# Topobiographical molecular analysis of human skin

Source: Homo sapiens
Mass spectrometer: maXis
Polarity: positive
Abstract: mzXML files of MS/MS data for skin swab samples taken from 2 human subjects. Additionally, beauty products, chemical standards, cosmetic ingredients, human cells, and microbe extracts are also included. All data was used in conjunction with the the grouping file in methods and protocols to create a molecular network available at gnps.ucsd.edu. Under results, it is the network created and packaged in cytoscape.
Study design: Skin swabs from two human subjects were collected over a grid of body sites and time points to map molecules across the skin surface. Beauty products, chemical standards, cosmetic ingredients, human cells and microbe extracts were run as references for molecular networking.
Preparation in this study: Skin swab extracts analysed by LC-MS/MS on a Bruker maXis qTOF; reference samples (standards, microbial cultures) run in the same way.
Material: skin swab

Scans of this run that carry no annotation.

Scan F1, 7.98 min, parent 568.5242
133.086 12
177.113 7
221.138 4
269.286 3
313.309 9
327.202 13
357.337 10
551.453 100
552.455 29
553.458 6

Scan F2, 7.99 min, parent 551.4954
133.086 82
134.091 13
155.179 16
169.191 14
170.197 12
177.111 73
179.122 15
217.191 21
225.257 28
265.163 17
269.278 23
270.288 23
283.173 13
309.185 21
313.309 100
327.203 74
357.340 20
358.341 12
359.361 13
463.404 21
471.375 19
508.426 13

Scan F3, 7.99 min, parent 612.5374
97.067 14
133.088 13
135.005 11
135.096 12
153.162 11
161.119 12
177.113 41
221.138 16
231.018 11
263.169 11
265.169 21
289.158 12
309.195 15
327.266 11
331.212 12
371.226 45
463.393 15
533.298 11
595.480 100
596.479 48
597.496 13
610.468 12

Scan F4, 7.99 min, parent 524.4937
133.086 12
177.112 7
283.175 23
284.176 4
313.310 9
357.336 4
507.426 100
508.429 37
509.429 7

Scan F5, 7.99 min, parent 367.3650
243.101 4
365.137 100

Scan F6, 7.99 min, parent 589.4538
123.081 51
151.080 65
177.109 70
199.134 49
203.026 57
235.143 59
277.141 51
302.265 70
316.189 57
400.081 57
425.358 51
427.345 51
450.334 62
468.379 51
492.683 57
510.539 62
521.877 62
542.423 51
546.366 51
550.351 51
575.502 51
587.452 100

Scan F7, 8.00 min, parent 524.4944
133.087 11
177.112 11
221.139 4
283.176 21
313.310 10
357.337 4
507.426 100
508.428 32
509.433 6

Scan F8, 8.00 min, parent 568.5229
133.086 9
177.110 16
221.140 7
265.168 5
269.279 3
313.310 12
327.201 17
357.334 12
358.340 4
551.452 100
552.452 29
553.456 4

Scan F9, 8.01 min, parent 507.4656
95.085 7
133.087 100
169.198 10
177.114 63
178.113 15
221.137 16
237.135 7
239.148 10
261.189 8
265.165 12
269.276 27
283.176 56
285.177 7
313.309 24
314.314 15
357.335 16
357.368 12
419.367 19
420.379 13
423.343 7
427.336 7
463.400 10

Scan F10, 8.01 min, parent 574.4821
179.106 74
215.125 74
226.947 70
239.126 70
247.211 78
261.111 81
263.198 85
264.160 70
273.157 70
279.197 78
291.190 100
295.225 81
328.190 96
365.134 78
408.950 70
414.331 74
489.674 81
491.338 89
509.443 78
533.403 81
553.490 70
572.416 96

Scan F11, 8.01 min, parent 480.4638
133.085 26
151.097 7
177.111 12
195.122 6
221.137 7
225.256 5
239.149 34
240.151 4
313.309 6
357.335 7
463.399 100
464.402 31
465.399 5

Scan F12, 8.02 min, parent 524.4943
133.086 16
177.112 10
221.137 3
283.176 18
284.178 4
313.310 10
357.336 4
507.425 100
508.429 29
509.431 6

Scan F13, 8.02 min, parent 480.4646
133.086 10
177.113 7
239.149 21
313.310 5
357.334 3
463.400 100
464.403 27
465.406 4

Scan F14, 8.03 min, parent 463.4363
111.114 7
131.074 7
133.085 100
140.116 6
147.116 7
151.097 15
167.035 8
169.195 8
177.112 24
178.116 6
188.156 7
195.125 14
221.138 6
225.256 12
225.888 7
239.149 47
240.152 16
313.312 14
357.339 14
376.348 7
383.318 7
419.380 8

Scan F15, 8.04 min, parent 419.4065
89.061 7
107.072 7
109.097 5
117.089 5
131.022 5
133.087 35
134.086 5
151.100 13
154.995 5
155.186 10
159.109 5
169.191 9
177.113 16
195.123 100
196.126 16
197.124 7
226.262 5
227.202 5
237.214 5
314.320 8
358.341 8
400.331 5

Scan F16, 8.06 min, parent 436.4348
133.087 19
151.097 4
177.112 10
195.123 35
313.306 3
419.373 100
420.376 27
421.379 5

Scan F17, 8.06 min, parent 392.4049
107.071 3
127.144 4
133.086 23
151.096 97
152.100 9
225.254 3
269.286 3
313.311 8
314.308 3
375.347 100
376.351 27
377.354 4

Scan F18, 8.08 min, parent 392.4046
97.099 5
125.132 4
133.085 33
134.087 5
151.096 100
152.100 8
157.104 4
169.061 5
169.194 4
217.188 4
225.260 10
274.003 4
286.059 5
312.084 4
313.311 6
314.316 5
331.328 5
341.256 4
356.889 4
375.347 79
376.350 33
377.356 6

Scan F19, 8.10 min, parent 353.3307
101.044 44
107.073 36
109.099 35
147.118 40
151.102 36
152.106 38
159.117 44
168.188 42
213.071 35
288.931 38
312.334 51
313.295 29
315.172 35
330.887 42
331.299 100
351.208 55

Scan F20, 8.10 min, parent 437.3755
95.083 40
119.084 100
122.077 22
143.089 23
145.105 43
159.115 45
169.101 23
182.108 23
185.129 35
187.150 23
195.123 29
199.144 37
213.123 47
215.140 34
225.175 26
227.151 29
250.165 28
281.187 34
316.313 23
417.361 25
419.369 32
435.326 30

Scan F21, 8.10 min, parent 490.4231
115.113 18
117.092 19
173.154 31
175.137 11
176.134 9
185.134 15
231.194 18
232.128 11
243.178 14
251.197 10
262.193 10
301.216 15
347.280 18
357.284 10
447.320 15
481.871 100
482.370 38
482.884 11
484.349 35
484.848 31
485.348 12
487.344 11

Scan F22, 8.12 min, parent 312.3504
105.035 100
139.998 22
149.060 86
170.008 22
175.148 28
187.143 26
189.130 22
254.032 22
279.224 23
289.699 24
290.183 26
291.203 29
297.195 23
299.200 29
310.229 24

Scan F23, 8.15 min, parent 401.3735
92.062 15
93.078 16
107.083 19
109.102 32
110.104 15
111.080 17
117.066 23
129.070 20
131.085 27
142.078 16
145.100 15
157.101 16
159.080 25
159.118 17
161.101 23
176.112 28
183.115 17
205.199 15
291.269 100
292.268 17
383.324 44
399.310 23

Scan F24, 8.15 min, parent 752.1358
115.111 57
132.114 24
159.124 24
173.156 100
174.155 65
183.125 31
184.077 26
185.130 31
311.294 36
315.271 24
349.276 27
425.264 27
436.389 26
442.370 29
563.375 36
743.071 54
743.555 53
748.440 28
748.521 38
749.467 53
749.528 43
750.525 28

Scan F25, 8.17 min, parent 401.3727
93.070 22
95.083 20
109.067 23
121.062 23
133.101 35
141.092 22
144.088 23
145.105 20
146.100 19
147.108 22
171.132 24
193.157 24
213.162 36
272.202 36
291.268 100
292.269 28
353.865 21
371.209 21
381.340 25
383.329 47
399.309 36
399.362 34

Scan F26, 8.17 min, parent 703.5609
124.091 3
163.076 6
184.069 3
311.291 4
313.302 3
343.151 5
360.179 3
365.135 100
366.142 14
700.542 3
701.502 4

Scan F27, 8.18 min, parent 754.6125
115.113 21
116.116 9
173.154 17
175.131 11
214.155 8
233.174 9
250.225 9
273.187 8
289.236 13
338.108 8
365.136 11
612.399 10
722.573 8
734.535 9
743.056 14
743.572 9
744.039 10
751.464 11
751.572 100
752.071 83
752.579 46
753.072 32

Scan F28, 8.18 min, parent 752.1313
87.046 29
99.081 27
115.111 100
116.113 42
117.090 47
157.124 53
161.094 26
161.129 25
173.155 82
337.105 41
341.241 26
365.130 70
366.284 25
744.069 33
745.561 26
747.448 25
749.414 32
749.487 63
750.417 30
750.471 35
750.538 27
750.613 38

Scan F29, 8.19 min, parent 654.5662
95.091 10
107.090 14
185.133 12
210.110 10
227.091 9
243.124 9
243.934 11
311.293 98
312.294 14
337.103 100
338.108 58
339.103 12
372.248 9
379.444 12
399.075 12
487.288 9
611.475 11
637.490 23
638.497 18
646.414 11
651.452 38
652.442 18

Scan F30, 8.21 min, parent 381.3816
95.084 35
109.101 33
111.115 32
117.070 37
125.132 31
133.102 48
143.087 43
145.103 60
157.100 39
159.116 100
161.133 35
163.150 32
173.133 70
187.145 45
199.148 55
227.176 33
255.213 45
261.255 45
274.259 34
275.275 41
287.276 44
379.307 29

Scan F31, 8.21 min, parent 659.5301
124.078 47
133.085 100
161.132 47
181.081 45
204.141 40
205.111 42
212.984 40
219.180 47
267.125 40
283.259 53
313.272 48
314.269 83
321.190 40
365.132 47
367.145 57
387.253 42
467.378 82
468.375 43
469.356 50
515.831 45
650.968 63
657.502 68

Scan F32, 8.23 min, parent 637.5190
96.090 30
102.070 29
133.087 100
144.075 29
227.130 29
242.189 29
298.306 29
365.132 29
515.390 62
525.279 30
555.454 39
559.412 84
560.418 31
561.343 35
628.959 51
629.951 31
632.958 34
633.451 34
634.299 38
634.381 51
634.930 30
635.451 62

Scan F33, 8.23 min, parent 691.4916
95.089 40
117.096 39
123.082 34
141.111 46
151.080 33
191.066 33
209.079 45
210.087 39
223.127 36
227.129 43
299.719 39
309.272 36
351.121 37
365.135 46
389.251 33
397.224 43
483.361 100
622.572 40
653.464 51
676.502 40
689.457 45
689.514 37

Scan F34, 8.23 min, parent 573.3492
111.047 25
133.995 34
142.941 39
173.130 31
183.096 25
186.998 33
205.159 26
213.158 33
215.156 28
261.104 59
273.203 26
289.171 29
317.251 54
365.128 65
469.354 59
493.413 50
494.410 57
494.449 54
523.385 29
539.907 28
563.918 26
571.419 100

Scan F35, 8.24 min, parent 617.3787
107.966 28
133.087 43
142.937 66
177.113 36
243.111 34
252.175 31
313.744 32
337.103 32
339.707 28
469.348 31
483.274 41
497.384 44
498.383 39
513.371 32
514.370 45
537.385 31
538.467 51
539.471 28
606.936 48
607.449 57
607.938 61
615.457 100

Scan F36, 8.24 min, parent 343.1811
105.034 50
106.033 6
109.103 6
113.849 5
149.056 5
158.090 5
163.075 100
163.111 4
164.082 13
165.080 7
210.081 4
297.126 5
341.237 4
341.272 6
341.398 6

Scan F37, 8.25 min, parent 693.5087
97.106 24
117.068 24
125.100 30
155.085 23
175.129 40
211.092 27
228.128 44
229.131 26
353.080 30
365.143 26
366.130 23
367.137 26
376.205 23
381.099 26
386.783 24
415.232 31
416.233 32
417.241 40
644.434 39
655.470 33
691.440 100
691.511 44

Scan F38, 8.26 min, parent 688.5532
97.100 9
98.108 9
171.102 11
206.191 7
227.128 65
228.133 17
245.142 7
260.935 7
313.271 10
397.222 93
398.225 31
399.229 11
415.232 100
416.238 27
417.246 8
483.368 61
484.371 21
653.089 7
653.462 50
654.466 21
655.479 16
671.472 12

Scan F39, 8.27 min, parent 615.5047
111.120 45
133.083 86
149.056 43
203.145 48
279.191 43
282.031 48
292.151 48
309.289 50
337.103 64
340.951 48
377.788 59
455.335 45
469.343 45
513.233 50
537.438 73
545.158 50
577.490 59
578.467 61
606.940 45
612.299 100
613.335 45
613.970 52

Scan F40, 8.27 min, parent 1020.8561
117.088 71
125.094 77
139.054 64
173.148 74
174.160 100
193.138 77
207.140 71
231.189 90
288.229 64
289.241 94
300.088 74
366.130 68
366.299 81
397.353 64
498.357 71
567.474 68
593.338 64
716.528 77
717.612 77
876.523 77
906.440 68
1004.751 81

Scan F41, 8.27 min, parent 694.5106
117.090 62
153.095 77
166.091 56
172.144 64
186.127 54
195.080 59
199.172 54
227.205 100
233.168 69
251.257 69
313.266 90
329.254 59
365.134 72
397.231 62
418.290 56
455.390 59
505.365 56
509.387 77
580.420 56
686.527 56
691.486 69
692.474 64

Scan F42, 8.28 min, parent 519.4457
115.111 31
117.091 13
173.153 54
175.132 13
231.195 29
233.175 20
243.178 22
269.719 20
272.194 13
298.740 13
299.242 13
301.221 11
327.765 10
441.332 9
510.891 100
511.395 75
511.896 15
512.394 14
513.371 35
513.869 25
514.370 15
517.398 12

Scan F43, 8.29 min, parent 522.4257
115.112 47
117.090 33
173.154 75
174.155 26
231.195 28
243.175 53
269.721 25
272.199 30
273.167 19
328.266 25
347.284 23
429.281 22
510.892 55
511.394 86
511.899 21
513.369 92
513.871 61
514.370 26
519.405 57
519.906 100
520.408 20
520.903 22

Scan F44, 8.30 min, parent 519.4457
115.076 13
115.111 10
117.092 10
173.155 25
175.134 8
185.136 10
231.198 27
233.173 10
243.174 14
251.192 8
269.718 36
289.240 10
298.736 8
301.207 10
347.278 10
386.305 10
405.315 9
510.891 100
511.393 63
511.898 31
513.369 49
513.872 16

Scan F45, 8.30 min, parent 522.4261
115.111 41
117.091 41
173.152 35
185.137 17
214.154 30
231.195 32
233.174 16
243.177 23
269.714 13
301.219 13
327.762 18
510.892 100
511.396 74
511.893 38
512.401 18
513.372 49
513.874 74
514.368 27
519.409 69
519.910 62
520.407 20
520.902 17

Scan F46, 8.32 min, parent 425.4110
95.085 41
107.083 56
109.101 91
119.086 49
121.101 47
133.101 57
145.098 40
147.117 36
149.133 67
161.134 42
163.146 45
177.161 47
203.182 47
205.193 100
217.196 45
245.224 37
269.234 45
271.239 43
329.283 62
407.364 57
408.367 52
423.357 52

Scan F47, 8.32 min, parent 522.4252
115.113 35
117.090 14
173.154 54
174.159 16
241.199 15
243.176 14
269.724 16
270.222 14
272.198 17
291.225 13
347.278 25
429.282 14
510.891 100
511.392 73
511.900 40
512.397 35
513.367 61
513.873 58
514.372 32
519.405 81
519.908 47
520.407 27

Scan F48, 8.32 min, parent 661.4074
97.100 24
107.087 23
142.937 47
213.167 22
227.118 30
239.086 51
240.086 25
292.222 28
295.176 26
309.273 31
310.127 28
369.223 87
377.243 22
387.232 37
388.239 39
449.319 35
541.405 100
542.410 83
581.386 39
581.451 28
658.445 34
658.501 23

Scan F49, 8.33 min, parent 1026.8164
111.053 18
135.088 17
169.104 16
173.160 20
209.128 20
218.021 16
244.841 14
257.121 16
275.192 16
326.291 15
445.331 16
505.287 17
560.377 16
579.448 16
731.940 17
929.056 15
1008.730 15
1021.773 36
1022.774 100
1023.778 40
1024.778 17
1025.056 15

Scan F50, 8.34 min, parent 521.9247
115.111 27
173.154 71
175.133 13
185.133 17
214.154 30
231.194 27
233.177 22
269.722 18
270.219 12
272.695 17
298.742 16
301.219 24
327.763 16
463.354 13
510.892 93
511.395 75
511.899 22
513.370 94
513.871 53
519.407 100
519.904 50
520.407 27

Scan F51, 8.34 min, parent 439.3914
95.089 67
107.083 60
119.085 55
128.067 55
131.087 60
133.071 52
135.083 57
137.134 90
149.094 55
154.091 57
162.095 52
171.114 55
173.157 52
177.111 55
195.118 52
196.126 55
241.190 100
241.216 100
242.214 62
376.221 52
406.356 62
421.352 90

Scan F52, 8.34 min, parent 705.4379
195.061 7
239.084 5
240.089 4
365.071 3
365.135 100
366.142 24
367.142 5
405.287 3
487.323 3
497.372 3
541.409 6
585.430 27
586.442 9
604.449 5
625.419 3
703.504 5

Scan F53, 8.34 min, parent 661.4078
133.085 24
153.092 22
179.141 24
195.059 24
239.086 32
245.139 25
291.719 22
313.270 27
369.224 54
370.232 40
371.234 25
384.141 24
387.233 94
388.241 22
421.255 22
455.371 47
456.376 24
483.363 33
541.403 97
625.466 100
658.467 30
659.598 23

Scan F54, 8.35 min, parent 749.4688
115.110 17
159.137 24
173.154 42
204.974 14
214.151 14
231.195 23
235.188 14
261.202 27
265.104 14
269.724 23
270.225 40
283.255 19
417.306 15
585.440 20
629.457 100
630.458 26
648.475 15
743.079 25
744.066 18
746.513 24
747.565 16
747.636 15

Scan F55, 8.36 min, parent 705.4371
195.061 3
283.110 4
309.136 3
365.136 100
366.140 18
367.142 4
377.323 3
585.433 21
586.433 4
703.487 8

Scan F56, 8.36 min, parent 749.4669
173.152 100
231.198 66
232.200 24
233.171 30
239.086 21
269.717 51
285.135 20
289.238 22
301.736 25
328.279 18
437.241 18
559.423 24
582.395 20
629.460 65
630.461 29
631.466 29
647.478 29
648.474 50
649.475 29
743.060 34
743.543 26
747.555 30

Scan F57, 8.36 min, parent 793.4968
95.101 24
110.071 21
133.028 23
173.117 22
243.115 22
269.708 21
287.183 23
309.280 27
353.341 22
365.144 25
366.135 22
524.860 22
600.417 21
624.404 21
625.468 21
647.461 23
673.481 100
674.493 49
692.497 46
790.534 22
790.681 21
791.574 38

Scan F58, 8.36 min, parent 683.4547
125.974 8
135.125 9
143.111 8
227.127 8
262.112 8
297.233 8
311.186 8
337.102 18
338.106 21
365.135 45
366.142 30
366.219 8
367.140 22
378.221 9
461.302 8
559.402 8
600.488 12
603.361 8
603.445 100
604.443 63
605.452 22
680.409 8

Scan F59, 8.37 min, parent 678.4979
117.096 5
125.054 5
135.116 4
149.054 5
217.200 4
299.293 5
315.140 5
319.216 4
337.106 72
338.107 7
339.108 5
353.136 4
365.138 100
366.139 26
532.848 5
581.456 11
598.487 27
599.493 12
603.433 9
661.530 5
663.466 4
675.531 5

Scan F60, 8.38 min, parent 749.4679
115.112 28
117.090 29
142.939 16
157.124 16
173.153 80
174.157 15
231.196 32
269.717 64
270.713 17
291.215 19
298.739 59
299.241 15
337.104 26
347.278 19
356.786 18
629.459 100
630.465 29
648.470 21
649.482 17
743.058 21
743.567 21
747.566 16
